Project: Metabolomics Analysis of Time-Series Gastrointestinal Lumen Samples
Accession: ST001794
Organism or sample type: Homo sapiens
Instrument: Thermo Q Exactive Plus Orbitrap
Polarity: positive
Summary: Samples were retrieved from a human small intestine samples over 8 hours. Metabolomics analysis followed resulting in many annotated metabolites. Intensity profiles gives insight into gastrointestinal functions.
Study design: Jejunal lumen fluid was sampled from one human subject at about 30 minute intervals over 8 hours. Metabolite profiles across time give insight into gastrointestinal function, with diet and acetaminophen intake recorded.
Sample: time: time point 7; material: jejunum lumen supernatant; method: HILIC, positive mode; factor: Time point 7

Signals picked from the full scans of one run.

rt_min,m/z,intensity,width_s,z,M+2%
9.26,345.1404,2.1e5,3,-,-
9.27,88.0759,2.5e6,6,-,-
9.27,357.2507,1.6e6,3,1,-
9.27,535.2890,7.2e5,3,1,-
9.27,185.1290,2.6e5,4,-,-
9.27,552.1913,1.9e5,3,-,-
9.29,375.2247,7.6e5,4,1,-
9.29,255.1460,5.9e5,4,1,-
9.29,414.1632,3.8e5,3,-,-
9.30,163.0718,1.3e6,3,1,-
9.30,234.1093,8.8e5,3,1,-
9.30,248.1248,5.3e5,3,-,-
9.30,256.0913,4.3e5,3,-,-
9.30,187.0718,4.2e5,3,-,-
9.30,185.0540,4.1e5,3,-,-
9.30,343.2352,3.1e5,5,1,-
9.30,227.0647,2.7e5,5,-,-
9.30,90.0916,9.3e5,37,-,-
9.30,380.1552,7.8e5,4,1,-
9.30,319.1411,2.3e5,4,1,-
9.30,172.1211,2.1e5,4,-,-
9.31,246.1821,2.4e6,3,1,-
9.31,389.2405,1.8e6,3,1,-
9.31,137.0640,9.9e5,1,-,-
9.31,358.1731,3.2e5,4,-,-
9.31,497.1490,2.9e5,7,-,-
9.32,527.1597,1.0e6,4,1,4
9.33,276.1199,2.3e6,3,1,-
9.33,204.0986,7.6e5,3,-,-
9.33,298.1020,3.7e5,3,-,-
9.33,226.0803,3.1e5,3,-,-
9.33,189.1353,2.3e5,3,-,-
9.34,365.1065,2.4e6,6,1,3
9.34,272.1362,2.0e6,3,1,-
9.34,238.0388,2.2e5,4,-,-
9.34,440.2263,4.9e5,4,1,-
9.34,299.0859,4.0e5,3,-,-
9.34,91.0584,2.5e5,11,-,-
9.34,259.0932,2.2e5,3,-,-
9.35,277.1039,1.6e6,3,1,-
9.35,102.1280,1.4e6,12,-,-
9.35,313.1128,6.2e5,3,-,-
9.35,190.0828,5.5e5,3,-,-
9.35,212.0652,5.0e5,3,-,-
9.35,291.1308,3.3e5,3,-,-
9.35,252.1083,2.3e5,3,-,-
9.35,191.0666,2.3e5,3,-,-
9.36,360.1511,1.1e6,5,1,-
9.36,88.1123,6.1e5,11,-,-
9.36,347.2300,6.0e5,3,1,-
9.36,214.0288,3.0e5,4,-,-
9.36,130.0867,2.0e5,4,-,-
9.36,84.0810,2.0e5,5,-,-
9.37,118.0654,2.4e6,3,-,-
9.37,365.1679,3.3e5,4,-,-
9.37,387.1499,3.0e5,2,-,-
9.37,294.1128,2.7e5,3,-,-
9.37,350.1570,2.6e5,2,-,-
9.37,287.1247,2.5e5,2,-,-
9.37,134.0451,2.5e5,10,-,-
9.37,479.1811,2.4e5,4,-,-
9.37,306.1305,2.2e5,4,-,-
9.37,338.1834,1.3e6,3,1,-
9.37,122.0967,8.8e5,9,-,-
9.37,89.1075,6.0e5,1,-,-
9.37,374.2409,2.8e5,4,-,-
9.37,227.0169,2.2e5,3,-,-
9.37,181.0281,2.0e5,6,-,-
9.37,178.0715,1.9e5,3,-,-
9.38,388.2566,5.5e5,3,1,-
9.38,222.0612,2.4e5,4,-,-
9.39,83.0606,7.2e5,25,-,-
9.40,89.1076,2.1e6,3,1,-
9.40,235.0933,4.6e5,3,-,-
9.40,553.2180,2.9e5,3,1,-
9.41,434.1881,2.2e6,3,1,5
9.41,505.2617,6.4e5,2,1,-
9.41,417.1614,6.2e5,3,1,-
9.41,255.1083,4.6e5,3,-,-
9.41,855.2986,2.2e5,2,-,-
9.41,329.1578,8.5e5,5,1,-
9.41,83.0606,7.4e5,4,-,-
9.41,204.0986,7.1e5,2,-,-
9.41,163.0718,4.0e5,3,-,-
9.41,225.1239,3.9e5,6,-,-
9.41,455.1175,3.4e5,3,-,-
9.42,111.0920,2.1e6,8,-,-
9.42,262.1043,8.9e5,3,-,-
9.42,403.2563,6.9e5,3,1,-
9.42,226.0803,2.8e5,3,-,-
9.42,295.0968,2.7e5,2,-,-
9.42,253.0860,2.0e5,3,-,-
9.43,587.3416,3.2e5,2,1,-
9.43,284.0862,2.2e5,4,-,-
9.45,207.6399,2.0e6,3,2,-
9.45,527.1599,5.1e5,2,1,-
9.45,361.2458,2.1e5,4,-,-
9.45,440.2262,2.0e5,4,-,-
9.45,390.2253,2.0e5,2,2,-
9.46,139.1234,1.6e6,8,-,-
9.46,246.1821,1.0e6,3,1,-
9.46,310.1770,6.0e5,4,1,-
9.46,276.1563,5.8e5,3,1,-
9.46,297.1178,5.5e5,3,-,-
9.46,305.1464,4.1e5,3,-,-
9.46,310.1150,4.1e5,5,-,-
9.46,256.0912,3.8e5,3,-,-
9.46,327.1286,3.3e5,3,-,-
9.46,414.2722,3.2e5,3,-,-
9.46,280.0971,3.0e5,2,-,-
9.46,257.1251,2.1e5,2,-,-
9.46,531.3152,2.1e5,2,-,-
9.46,60.0448,6.3e5,31,-,-
9.46,365.1065,3.7e5,3,-,-
9.46,264.1197,2.3e5,3,-,-
9.46,422.2509,2.0e5,8,1,-
9.47,366.1395,3.0e5,3,-,-
9.47,344.1572,2.8e5,3,-,-
9.48,161.1289,4.1e5,5,-,-
9.49,258.1095,2.5e5,5,-,-
9.49,118.0654,2.2e6,7,-,-
9.49,276.1199,1.8e6,2,1,-
9.49,83.0606,6.6e5,2,-,-
9.49,298.1019,5.3e5,2,-,-
9.49,417.2717,4.6e5,2,-,-
9.49,214.0363,3.4e5,3,-,-
9.49,301.1515,2.9e5,4,-,-
9.49,221.0775,2.6e5,3,-,-
9.49,766.3693,2.1e5,3,2,-
9.49,333.1412,2.0e5,2,-,-
9.49,74.1080,1.9e5,5,-,-
9.51,235.0933,6.5e5,3,-,-
9.51,295.1144,5.0e5,9,-,-
9.51,136.5899,3.2e5,3,-,-
9.51,217.0825,3.1e5,3,-,-
9.51,260.1723,2.1e5,2,-,-
9.52,77.0388,1.7e6,3,-,-
9.52,114.0917,5.6e5,28,1,-
9.52,256.0912,4.3e5,2,-,-
9.53,118.0656,1.7e6,3,-,-
9.53,193.0825,9.8e5,3,1,-
9.53,375.2248,3.9e5,3,1,-
9.53,195.1232,2.3e5,157,-,-
9.54,102.1280,1.5e6,12,-,-
9.54,343.2098,1.1e6,3,1,-
9.54,83.0606,7.6e5,13,-,-
9.54,190.0828,5.4e5,3,-,-
9.54,212.0653,3.0e5,3,-,-
9.54,188.1162,2.2e5,3,-,-
9.55,283.1021,1.4e6,2,1,-
9.55,324.1675,1.9e5,3,-,-
9.56,220.0934,1.5e6,3,1,-
9.56,110.0716,1.1e6,4,-,-
9.56,160.1023,9.5e5,4,-,-
9.56,115.1030,8.5e5,4,-,-
9.56,242.0754,6.3e5,2,-,-
9.56,332.1574,3.6e5,2,-,-
9.56,319.1258,2.9e5,3,-,-
9.56,183.0909,2.3e5,4,-,-
9.56,243.6507,1.9e5,6,-,-
9.57,111.0920,1.9e6,14,-,-
9.57,527.1598,5.4e5,2,-,-
9.57,178.0593,2.4e5,4,-,-
9.57,114.0967,2.3e5,4,-,-
9.57,373.2205,2.5e5,2,-,-
9.58,263.0883,2.1e5,6,-,-
9.58,252.1349,1.9e5,3,-,-
9.59,118.0654,2.1e6,4,-,-
9.59,122.0967,7.7e5,13,-,-
9.59,234.1820,4.5e5,4,-,-
9.60,70.0654,4.6e5,5,-,-
9.60,292.1147,4.2e5,3,-,-
9.60,183.1606,3.1e5,4,-,-
9.60,214.1092,2.7e5,10,-,-
9.60,176.1165,2.0e6,6,-,-
9.60,75.1000,1.1e6,7,-,-
9.60,356.2755,9.5e5,3,1,-
9.60,130.0978,6.0e5,5,-,-
9.60,158.0928,5.8e5,4,-,-
9.60,116.0709,5.4e5,6,-,-
9.61,197.1016,8.1e5,5,-,-
9.61,371.2135,5.1e5,3,-,-
9.61,262.1043,4.4e5,3,-,-
9.61,292.1989,2.4e5,3,-,-
9.61,191.0666,2.0e5,4,-,-
9.62,214.1456,6.9e5,8,-,-
9.63,139.1234,1.5e6,27,-,-
9.63,220.0935,9.2e5,2,-,-
9.63,243.0273,2.0e5,2,-,-
9.63,118.0654,2.3e6,4,-,-
9.63,257.1251,5.8e5,6,-,-
9.64,522.2042,9.8e5,2,1,-
9.65,214.1506,6.2e5,8,-,-
9.65,294.1620,2.0e5,3,-,-
9.66,244.1663,2.3e6,6,1,-
9.66,213.0989,1.9e6,6,-,-
9.66,90.0916,1.4e6,20,-,-
9.66,329.1940,7.7e5,8,-,-
9.66,345.2142,6.6e5,6,1,-
9.66,247.1046,3.7e5,2,-,-
9.66,174.1355,3.5e5,2,-,-
9.67,315.2033,2.9e5,5,-,-
9.67,317.1941,2.6e5,5,-,-
9.67,343.2095,2.0e5,4,-,-
9.67,269.0864,1.9e5,3,-,-
9.67,169.0952,1.5e6,3,-,-
9.67,129.1026,1.4e6,3,-,-
9.67,92.1312,9.7e5,3,-,-
9.67,148.1105,5.9e5,3,-,-
9.67,154.1572,4.8e5,3,-,-
9.67,293.2192,4.0e5,3,-,-
9.67,191.0773,3.0e5,3,-,-
9.67,177.1454,2.7e5,3,-,-
9.68,214.0339,6.5e5,6,-,-
9.68,91.1249,2.7e5,3,-,-
9.68,349.1379,2.6e5,4,-,-
9.68,184.0740,2.1e5,11,-,-
9.69,301.1880,2.3e6,4,1,-
9.69,115.1233,7.5e5,18,-,-
9.70,397.1456,4.8e5,2,-,-
9.70,227.1145,1.3e6,3,1,-
9.70,214.0300,4.4e5,4,-,-
9.70,375.1635,2.2e5,2,-,-
9.70,318.2033,1.9e5,2,-,-
9.71,90.0916,1.4e6,2,-,-
9.71,651.2840,9.5e5,3,1,-
9.71,367.1733,4.0e5,4,-,-
9.71,683.3123,3.1e5,3,-,-
9.71,146.1292,2.5e5,2,-,-
9.71,221.1500,2.3e5,8,-,-
9.71,381.1892,2.0e5,5,-,-
9.72,117.0994,1.3e6,3,-,-
9.72,359.2048,4.4e5,3,-,-
9.72,401.2159,4.1e5,3,1,-
9.72,72.0779,3.5e5,4,-,-
9.72,260.0538,3.2e5,2,-,-
9.72,550.2354,3.0e5,3,-,-
9.72,127.0393,2.9e5,3,-,-
9.73,118.0656,2.1e6,2,-,-
9.73,389.2153,5.3e5,3,-,-
9.73,422.2507,2.3e5,4,-,-
9.73,639.2804,1.9e5,2,-,-
9.74,400.2314,2.3e6,4,1,-
9.74,218.1504,1.7e6,5,1,-
9.74,102.1280,1.5e6,9,-,-
9.74,285.1202,6.1e5,4,1,-
9.74,214.1476,5.9e5,3,-,-
9.74,304.1875,2.9e5,3,-,-
9.74,111.0920,1.9e6,6,-,-
9.74,262.1044,3.8e5,5,-,-
9.74,408.2351,3.6e5,3,-,-
9.75,77.0388,1.8e6,18,-,-
9.75,386.2156,5.8e5,3,1,-
9.75,74.0984,4.6e5,2,-,-
9.76,90.0916,1.7e6,5,-,-
9.76,329.1577,2.7e5,4,-,-
9.76,402.2356,2.0e5,3,-,-
9.76,280.1146,2.0e5,2,-,-
9.77,72.0811,2.3e6,3,-,-
9.77,331.1984,7.7e5,3,1,-
9.78,221.0774,3.5e5,3,-,-
9.78,306.1182,1.9e5,2,-,-
9.79,243.1095,1.7e6,3,1,-
9.79,122.0967,7.5e5,13,-,-
9.80,118.0654,2.2e6,7,-,-
9.80,276.1675,1.9e6,3,1,-
9.81,319.1621,8.7e5,5,1,-
9.81,304.1876,5.0e5,3,1,-
9.81,376.1471,2.3e5,3,-,-
9.81,248.1612,1.1e6,4,1,-
9.81,286.1406,8.2e5,2,-,-
9.81,214.1487,6.4e5,3,-,-
9.82,365.1065,2.2e6,2,1,-
9.82,406.6815,3.6e5,3,2,-
9.82,675.8633,2.7e5,3,2,-
9.82,343.1246,2.6e5,2,-,-
9.83,102.1280,1.5e6,5,-,-
9.83,360.1511,1.0e6,2,1,-
9.83,388.1825,3.5e5,3,-,-
9.84,184.9862,1.9e6,5,1,38
9.84,143.9594,7.0e5,6,-,-
9.84,95.0494,6.0e5,25,-,-
9.84,139.9883,5.2e5,4,-,-
9.84,116.9722,3.1e5,6,-,-
9.84,145.9549,2.7e5,6,-,-
9.85,90.0916,1.9e6,7,-,-
9.85,214.0327,6.5e5,3,-,-
9.85,161.9700,2.4e5,6,-,-
9.85,140.9963,3.3e5,8,-,-
9.86,248.0887,4.9e5,3,-,-
9.88,306.6550,2.3e5,2,-,-
9.89,111.0920,1.8e6,16,-,-
9.89,77.0387,1.6e6,3,-,-
9.89,142.0042,2.1e5,17,-,-
9.90,443.2373,1.4e6,3,1,-
9.90,214.1466,6.3e5,4,1,-
9.90,214.0296,3.6e5,3,-,-
9.90,429.2469,2.0e5,3,-,-
9.91,204.1349,1.8e6,4,1,-
9.91,270.1205,9.3e5,6,-,-
9.91,304.1625,8.6e5,4,1,-
9.91,386.2157,2.8e5,5,1,-
9.92,279.1559,1.6e6,3,1,-
9.92,276.1564,8.0e5,4,1,-
9.92,357.0568,7.6e5,3,-,-
9.92,408.2354,5.3e5,3,1,-
9.92,380.1327,4.8e5,2,-,-
9.92,415.2311,3.2e5,2,-,-
9.93,90.0917,2.2e6,3,-,-
9.93,275.1722,1.1e6,4,1,-
9.93,262.1519,2.2e6,4,1,-
9.93,251.1608,6.2e5,7,1,-
9.94,303.1785,1.3e6,3,1,-
9.94,289.1627,1.3e6,3,1,-
9.94,262.1406,5.5e5,8,-,-
9.94,271.1044,2.7e5,4,-,-
9.95,77.0387,1.8e6,3,-,-
9.95,102.1280,1.6e6,17,-,-
9.97,234.1455,1.3e6,3,1,-
9.97,75.1000,1.1e6,7,-,-
9.97,90.0916,2.3e6,4,-,-
9.97,406.2194,1.2e6,5,1,-
9.98,214.0301,4.4e5,2,-,-
9.98,74.1083,1.9e5,4,-,-
10.00,118.0654,2.2e6,4,-,-
10.00,261.1566,1.5e6,5,1,-
10.00,83.0606,5.8e5,6,-,-
10.00,327.1421,2.5e5,6,-,-
10.00,608.3165,2.5e5,2,2,-
10.01,75.1000,1.1e6,2,-,-
10.01,527.1598,7.1e5,4,1,-
10.01,522.2045,5.6e5,3,1,-
10.01,245.0571,4.5e5,4,-,-
10.02,601.1966,1.2e6,2,1,-
10.03,118.0654,2.1e6,4,-,-
10.04,494.8129,2.5e5,43,-,-
10.04,380.2039,2.0e5,2,-,-
10.05,214.1490,6.8e5,11,-,-
10.05,386.0939,2.0e5,7,-,-
10.06,88.1123,6.3e5,12,-,-
10.06,295.1143,3.4e5,2,-,-
10.07,214.0336,6.5e5,12,1,-
10.08,139.1234,1.2e6,2,-,-
10.08,142.0042,2.0e5,11,-,-
10.09,122.0967,7.4e5,9,-,-
10.09,95.0494,6.4e5,14,-,-
10.09,214.1451,6.0e5,8,-,-
10.09,331.1486,2.9e5,5,-,-
10.10,110.0088,4.7e5,2,-,-
10.10,684.2577,8.1e5,2,1,-
10.10,689.2135,8.1e5,2,1,-
10.12,60.0448,7.3e5,20,-,-
10.12,111.0098,5.3e5,4,-,-
10.12,169.0462,4.2e5,5,-,-
10.12,129.0204,3.8e5,4,-,-
10.12,146.0303,2.1e5,3,-,-
10.13,115.1233,7.4e5,7,-,-
10.13,152.0362,5.1e5,5,-,-
10.13,242.0008,2.1e5,3,1,-
10.13,122.0968,7.5e5,3,-,-
10.13,265.0164,2.2e5,4,-,-
10.15,111.0920,1.7e6,13,-,-
10.15,139.1234,1.3e6,12,-,-
10.16,77.0387,1.8e6,14,-,-
10.16,689.2129,3.5e5,2,-,-
10.17,110.0090,1.9e6,6,-,-
10.19,83.0606,5.1e5,2,-,-
10.20,214.1478,6.9e5,12,1,-
10.20,142.0041,2.0e5,5,-,-
10.20,84.9599,4.0e5,15,-,-
10.22,214.0355,6.3e5,7,-,-
10.22,118.0656,1.8e6,3,-,-
10.22,60.0447,7.4e5,6,-,-
10.22,122.0968,6.9e5,5,-,-
10.23,118.0654,2.5e6,12,-,-
10.24,214.0308,6.6e5,8,-,-
10.27,88.0759,2.4e6,2,-,-
10.28,142.0041,2.3e5,4,-,-
10.29,83.0606,4.9e5,6,-,-
10.29,75.1002,9.7e5,3,-,-
10.31,122.0967,7.7e5,3,-,-
10.31,388.1097,3.6e5,2,-,-
10.31,111.0920,1.6e6,4,-,-
10.32,163.1333,9.9e5,74,-,-
10.32,60.0447,6.8e5,3,-,-
10.33,115.1233,7.0e5,2,-,-
10.33,84.9599,5.8e5,8,-,-
10.34,118.0654,2.0e6,6,-,-
10.34,75.1000,9.9e5,2,-,-
10.35,61.0400,4.0e5,35,-,-
10.37,95.0494,6.9e5,15,-,-
10.37,110.0090,4.4e5,8,-,-
10.37,77.0387,2.0e6,9,-,-
10.37,102.1280,1.7e6,31,-,-
10.37,846.3111,2.5e5,2,1,-
10.37,105.0450,2.4e5,64,-,-
10.38,139.1234,1.2e6,9,-,-
10.38,142.0042,2.1e5,11,-,-
10.41,116.1073,6.0e5,2,-,-
10.42,214.1474,7.2e5,26,-,-
